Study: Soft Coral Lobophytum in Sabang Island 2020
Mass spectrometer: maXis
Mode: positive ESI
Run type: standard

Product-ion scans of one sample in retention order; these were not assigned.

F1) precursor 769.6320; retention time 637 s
strong (>30%): 769.6327
medium (5-30%): 184.0533 205.0649 371.2463 387.2414
weak (<5%): 206.0685 361.2311 388.2445 389.2587 513.3895 565.5492 722.6772 766.6271 767.6002

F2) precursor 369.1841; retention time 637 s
strong (>30%): 123.0142 124.9930 179.0450 181.0619 183.0409 197.0594 209.0591 221.0978 237.0958 255.1052 309.1528 311.1363 367.1648 367.2002

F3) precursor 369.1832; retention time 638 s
strong (>30%): 123.0133 137.0298 181.0614 183.0403 193.0677 209.0599 221.1057 223.0753 237.0945 293.1250 309.1536 311.1382 367.1631 367.1933

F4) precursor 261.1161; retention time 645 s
strong (>30%): 261.1164
medium (5-30%): 116.9408 145.9681 192.8520 259.1077

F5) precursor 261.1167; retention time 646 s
strong (>30%): 261.1159
medium (5-30%): 115.9341 133.9472 202.8450 224.9949 259.1003

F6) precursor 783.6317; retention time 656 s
strong (>30%): 375.2422 783.6295
medium (5-30%): 376.2463
weak (<5%): 124.0584 226.9354 405.2556 437.1825 447.2810 780.6922 781.4194 781.5383 781.6241 781.6726 781.7404

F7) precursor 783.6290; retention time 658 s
strong (>30%): 375.2437 783.6313
medium (5-30%): 376.2473
weak (<5%): 124.0593 224.1077 309.1245 377.2456 387.2449 405.2576 437.1992 447.2831 780.6489 781.5350 781.6167

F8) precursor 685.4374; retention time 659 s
strong (>30%): 685.4371
weak (<5%): 683.5897

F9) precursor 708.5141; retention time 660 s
strong (>30%): 495.2643 551.3282 552.3300 607.3914 608.3931 663.4548
medium (5-30%): 439.1966 496.2662 553.3390 609.3918 664.4603 665.4649

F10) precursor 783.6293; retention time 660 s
strong (>30%): 375.2439 783.6299
medium (5-30%): 124.0598 376.2449
weak (<5%): 125.0536 377.2496 387.2430 447.2821 781.5227 781.6107

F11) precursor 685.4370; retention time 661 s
strong (>30%): 685.4368

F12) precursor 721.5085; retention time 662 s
strong (>30%): 685.4369
medium (5-30%): 495.2631 551.3270 607.3905 663.4559 686.4415
weak (<5%): 552.3287 608.3939

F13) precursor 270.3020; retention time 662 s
strong (>30%): 186.2007 270.3015
medium (5-30%): 184.1840 187.2056 226.2400
weak (<5%): 98.0675 102.0969 114.1015 227.2391 230.1230 254.2374

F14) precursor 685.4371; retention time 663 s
strong (>30%): 685.4371

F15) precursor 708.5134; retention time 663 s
strong (>30%): 495.2621 496.2668 551.3267 552.3302 607.3905 608.3940 663.4547 664.4585
medium (5-30%): 439.1991 553.3337 609.3974 665.4636
weak (<5%): 497.2688

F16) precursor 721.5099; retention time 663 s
strong (>30%): 685.4368
medium (5-30%): 495.2639 551.3269 607.3903 663.4559 686.4400

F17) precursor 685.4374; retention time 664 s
strong (>30%): 685.4372

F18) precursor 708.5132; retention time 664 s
strong (>30%): 495.2637 551.3268 552.3312 607.3906 608.3931 663.4547 664.4580
medium (5-30%): 439.1981 440.2053 496.2661 553.3335 609.3964 665.4644

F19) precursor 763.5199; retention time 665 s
strong (>30%): 101.0397
medium (5-30%): 102.0984 383.3609 760.5892 760.6453 761.6257
weak (<5%): 99.0621 181.0656 381.1853 761.5746

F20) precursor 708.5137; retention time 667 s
strong (>30%): 495.2622 496.2672 551.3268 552.3319 607.3878 608.3940 663.4529 664.4568
medium (5-30%): 439.1958 497.2725 553.3375 609.3951 665.4592
weak (<5%): 123.0177

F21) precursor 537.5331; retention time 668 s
strong (>30%): 282.2666
medium (5-30%): 281.2814 283.2698 299.2937
weak (<5%): 300.2975

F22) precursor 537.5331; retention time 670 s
strong (>30%): 282.2658
medium (5-30%): 281.2819 283.2701 299.2945
weak (<5%): 300.2965

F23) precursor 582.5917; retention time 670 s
strong (>30%): 281.2823 282.2659 299.2939
medium (5-30%): 283.2703 300.2970 537.5343
weak (<5%): 538.5357 580.6085 580.6544

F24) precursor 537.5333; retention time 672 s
strong (>30%): 282.2660
medium (5-30%): 123.0146 281.2828 283.2692 284.2760 299.2922 535.2952

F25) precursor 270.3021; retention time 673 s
strong (>30%): 186.2002 270.3016
weak (<5%): 83.0541 100.0798 102.0972 133.0750 134.9777 184.1848 187.2041 197.0610 226.2343 227.2402

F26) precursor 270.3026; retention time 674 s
strong (>30%): 270.3022
medium (5-30%): 102.0972 186.2011
weak (<5%): 158.1655 184.1840 187.2074 204.0436 226.2341 227.1142 254.2318

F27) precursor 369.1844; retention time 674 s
strong (>30%): 123.0135 132.9615 137.0312 179.0465 181.0651 197.0631 223.0781 237.0933 367.1646
medium (5-30%): 138.0443 179.0832 183.0427 283.2484 309.1555

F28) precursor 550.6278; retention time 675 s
strong (>30%): 550.6267
medium (5-30%): 296.3213
weak (<5%): 123.0134 163.0490 181.0666 193.0641 235.1144 237.0917 293.1240 297.3251 298.3376 321.1529 534.5948 547.3995

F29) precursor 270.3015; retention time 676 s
strong (>30%): 186.2014 270.3025
medium (5-30%): 226.2369
weak (<5%): 102.0960 142.1315 175.0882 187.2043 204.0427 227.2404

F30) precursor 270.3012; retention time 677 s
strong (>30%): 186.2007 270.3020
weak (<5%): 95.0518 102.0973 132.9607 184.1848 187.2060 204.0389 226.2355 227.2371 230.1239 268.2551

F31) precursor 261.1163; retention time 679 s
strong (>30%): 261.1155
medium (5-30%): 90.9392
weak (<5%): 124.0581 206.1026

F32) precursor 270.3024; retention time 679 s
strong (>30%): 270.3015
medium (5-30%): 186.2007 187.2031 226.2357
weak (<5%): 97.0693 102.0955 148.0672 184.1862 204.0421 213.1038 227.2431 230.1238 254.2377 268.2471

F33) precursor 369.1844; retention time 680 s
strong (>30%): 123.0146 179.0793 181.0610 195.0449 209.0590 219.0815 223.0746 255.1075 293.1302 309.1191 311.1238 367.1326 367.1613 367.2023

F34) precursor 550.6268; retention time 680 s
strong (>30%): 550.6270
weak (<5%): 90.9425 123.0146 163.0522 181.0639 191.0478 223.0772 237.0919 263.1082 265.0891 296.3203 298.3315 299.3384 309.1149

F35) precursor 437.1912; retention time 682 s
strong (>30%): 437.1892
medium (5-30%): 123.0130 179.0452 193.0631 197.0559 204.0393 209.0598 225.0535 267.1080 293.1238 349.1552 351.1642 435.1870 435.2251

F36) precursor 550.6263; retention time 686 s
strong (>30%): 550.6277
weak (<5%): 181.0634 205.0625 207.0794 237.0930 296.3207 298.3373 323.1507 325.1499 345.2245 413.2175 423.1860 491.2998 547.3506

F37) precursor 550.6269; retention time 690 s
strong (>30%): 550.6268
weak (<5%): 123.0130 177.0655 193.0645 209.0574 223.0749 251.1121 293.1206 296.3189 297.3271 298.3351 323.1312 349.1561 547.3644

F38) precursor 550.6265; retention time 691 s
strong (>30%): 550.6269
weak (<5%): 123.0113 181.0600 209.0594 221.0957 235.1144 237.0958 283.1040 296.3205 298.3344 300.3131 333.1555 534.5978 547.4349

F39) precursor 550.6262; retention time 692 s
strong (>30%): 550.6257
weak (<5%): 123.0148 181.0661 195.0789 221.1011 223.0788 237.0924 265.0911 279.1082 296.3154 298.3295 413.1910 491.2973 495.2518

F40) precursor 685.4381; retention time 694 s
strong (>30%): 685.4374
weak (<5%): 123.0118 165.0290 177.0680 179.0827 181.0608 193.0610 223.0744 235.1161 367.1634 683.3470 683.4281 683.5601 683.6276

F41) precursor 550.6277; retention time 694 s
strong (>30%): 550.6277
weak (<5%): 123.0126 191.0484 193.0666 235.0775 237.0902 295.1072 296.3204 298.3324 300.3163 323.1336 345.1506 483.2142 547.3380

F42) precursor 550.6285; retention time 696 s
strong (>30%): 550.6273
weak (<5%): 181.0644 197.0635 223.0749 235.1173 237.0956 251.0759 267.1080 296.3148 298.3330 307.1309 333.1988 547.3595 548.3826

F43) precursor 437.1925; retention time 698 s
strong (>30%): 132.9581 163.0490 191.0469 193.0623 209.0609 235.1157 237.0931 293.1260 299.1065 307.1361 309.1556 325.1542 435.2029 435.3103

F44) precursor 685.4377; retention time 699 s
strong (>30%): 685.4360
medium (5-30%): 683.6273
weak (<5%): 123.0135 179.0473 181.0608 207.0445 277.0895 295.1417 335.1678 359.0261 437.1840 682.5765 683.3465 683.4427

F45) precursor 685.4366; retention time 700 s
strong (>30%): 685.4371
medium (5-30%): 683.6281
weak (<5%): 123.0143 209.0596 237.0943 295.1387 329.1472 339.1288 365.1892 369.1853 682.4482 682.5720 683.3328 683.3752

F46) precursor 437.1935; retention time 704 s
strong (>30%): 437.1884
medium (5-30%): 123.0145 179.0459 209.0588 235.1136 237.0916 277.1256 367.1725 375.1703 377.1833 379.2032 435.1896 435.2238 435.3059

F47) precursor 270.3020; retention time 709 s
strong (>30%): 186.2014 270.3021
medium (5-30%): 184.1882 187.2037 204.0433 226.2347
weak (<5%): 86.0265 100.0814 102.0979 142.1329 230.1266 254.2298

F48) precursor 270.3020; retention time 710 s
strong (>30%): 186.2017 270.3021
medium (5-30%): 226.2353
weak (<5%): 69.0337 97.0723 102.0964 123.0112 128.1166 187.2028 204.0425 213.0838 227.2377 254.2342 268.2551

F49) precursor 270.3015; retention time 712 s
strong (>30%): 270.3017
medium (5-30%): 186.2004 226.2354
weak (<5%): 100.0790 114.0979 146.9813 187.2032 204.0422 205.0447 230.1235 268.2497

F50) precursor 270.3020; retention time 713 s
strong (>30%): 270.3021
medium (5-30%): 186.2013 226.2343
weak (<5%): 83.0536 102.0951 103.0936 158.1657 204.0399 227.2408 254.2388

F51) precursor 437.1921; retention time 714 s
strong (>30%): 437.1898
medium (5-30%): 123.0149 163.0496 181.0608 193.0622 207.0838 209.0600 235.1165 237.0918 267.1023 277.1297 375.2029 435.1790 435.2330

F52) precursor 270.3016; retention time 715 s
strong (>30%): 270.3020
medium (5-30%): 186.2008 226.2357
weak (<5%): 102.9848 111.0868 124.0573 187.2059 204.0416 254.2374 268.2507

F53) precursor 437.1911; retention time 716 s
strong (>30%): 437.1883
medium (5-30%): 193.0658 221.0545 221.0999 235.1119 237.0929 267.1040 303.1066 369.1893 434.2903 435.2220
weak (<5%): 265.0940 299.1112 435.1783

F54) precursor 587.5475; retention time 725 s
strong (>30%): 587.5462
weak (<5%): 90.9433 123.0112 158.9402 181.0658 195.0773 251.1109 325.1453 347.1720 519.2608 558.0141 585.3163 585.4820 585.5298

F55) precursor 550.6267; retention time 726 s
strong (>30%): 550.6275
weak (<5%): 123.0136 181.0687 193.0648 204.0417 235.1115 237.0953 265.0905 296.3181 298.3336 307.1404 319.1411 534.5982 547.3391

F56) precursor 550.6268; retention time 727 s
strong (>30%): 550.6271
weak (<5%): 90.9449 158.9412 193.0640 209.0613 223.0757 235.1178 237.0898 251.1110 293.1304 296.3184 297.3262 298.3336 349.1530

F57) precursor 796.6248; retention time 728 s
strong (>30%): 184.0524
medium (5-30%): 796.6255
weak (<5%): 185.0553

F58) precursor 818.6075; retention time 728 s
strong (>30%): 635.5416 759.5347 760.5361 818.6062
medium (5-30%): 146.9571 216.9057 224.1825 226.9346 613.5591 614.5541 636.5399 761.5352 815.6526 816.6780

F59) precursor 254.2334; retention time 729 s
strong (>30%): 212.2192
medium (5-30%): 83.0533 137.1049 142.1380 151.1258 184.8660 213.0999 213.2192 252.1445 254.2332
weak (<5%): 72.0428 156.1509 187.0872 193.1743

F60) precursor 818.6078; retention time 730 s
strong (>30%): 635.5376 759.5337 760.5363 818.6071
medium (5-30%): 86.0619 146.9576 184.0544 226.9347 613.5560 614.5621 636.5430 761.5414

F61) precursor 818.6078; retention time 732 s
strong (>30%): 635.5397 759.5334 760.5364 818.6077
medium (5-30%): 86.0621 146.9568 226.9348 613.5573 614.5582 636.5393 761.5394
weak (<5%): 637.5500

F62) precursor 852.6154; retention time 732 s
strong (>30%): 184.0527 667.6024 668.6051
medium (5-30%): 85.0665 158.9401 200.9332 226.9344 310.9158 378.9079 428.3101 446.8935 665.5889 666.5945 669.6111

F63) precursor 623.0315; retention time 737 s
strong (>30%): 540.0046 623.0316
medium (5-30%): 331.9433 351.9518 393.9633 413.9691 415.9645 455.9836 457.9776 475.9882 477.9856 541.0060 558.0139
weak (<5%): 289.9307

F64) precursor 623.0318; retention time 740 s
strong (>30%): 540.0045 623.0322
medium (5-30%): 289.9309 331.9442 351.9497 393.9642 413.9719 415.9666 455.9841 475.9901 477.9864 541.0086 558.0159
weak (<5%): 457.9805

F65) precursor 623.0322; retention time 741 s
strong (>30%): 540.0044 623.0323
medium (5-30%): 289.9318 331.9443 351.9520 393.9644 413.9721 415.9668 455.9824 475.9905 477.9861 541.0048 558.0151
weak (<5%): 457.9804

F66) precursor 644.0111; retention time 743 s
strong (>30%): 644.0099
medium (5-30%): 84.9258 144.9738 174.9727 214.8988 232.9113 244.9031 248.8902 250.9231 262.9153 308.9265 336.8744
weak (<5%): 210.9038 292.9503

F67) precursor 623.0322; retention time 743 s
strong (>30%): 540.0048 623.0320
medium (5-30%): 331.9438 351.9502 393.9640 413.9716 415.9664 455.9827 475.9902 477.9855 541.0070 558.0165
weak (<5%): 289.9315 457.9805

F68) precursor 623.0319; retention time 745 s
strong (>30%): 477.9861 540.0041 623.0329
medium (5-30%): 331.9437 351.9510 393.9645 413.9711 415.9664 455.9837 457.9790 475.9897 541.0070 558.0146
weak (<5%): 289.9310

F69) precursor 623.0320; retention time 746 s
strong (>30%): 540.0043 623.0323
medium (5-30%): 331.9421 351.9523 393.9640 413.9714 415.9669 455.9835 475.9896 477.9856 541.0060 558.0152
weak (<5%): 289.9305 457.9775
